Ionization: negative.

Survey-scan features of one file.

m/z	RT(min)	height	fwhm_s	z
481.328	17.12	1.0e3	7	1
527.444	17.12	4.4e2	10	-
787.542	17.12	1.3e2	5	1
875.674	17.12	6.8e1	10	-
671.509	17.13	1.1e2	5	-
571.379	17.15	1.2e2	3	-
685.503	17.15	8.9e1	3	-
528.447	17.16	2.0e2	10	1
831.600	17.16	8.7e1	5	-
944.686	17.16	6.9e1	5	-
933.690	17.17	6.6e1	6	-
890.690	17.17	1.0e2	37	-
453.352	17.17	8.5e1	4	-
775.581	17.17	6.7e1	8	-
451.350	17.18	1.1e3	3	-
847.627	17.19	7.8e1	24	1
599.380	17.19	6.7e1	4	-
859.636	17.20	1.0e2	4	-
627.474	17.20	7.4e1	3	-
1008.720	17.20	7.2e1	5	-
669.518	17.21	1.7e3	7	1
937.669	17.22	6.8e1	8	-
495.330	17.23	9.6e1	4	-
655.509	17.23	7.6e1	3	-
727.507	17.23	6.9e1	3	-
905.675	17.23	6.7e1	4	-
890.675	17.24	1.1e2	4	1
199.804	17.24	7.4e1	14	-
479.337	17.26	2.2e2	5	-
405.268	17.26	1.1e2	18	-
831.609	17.26	8.3e1	18	-
263.164	17.26	8.1e1	35	-
829.605	17.27	8.9e1	11	-
846.609	17.27	8.2e1	9	-
684.509	17.28	1.5e2	4	-
829.616	17.28	9.5e1	9	-
945.676	17.28	6.9e1	9	-
817.566	17.28	8.1e1	8	-
437.335	17.28	7.5e1	6	-
481.333	17.29	2.1e2	14	-
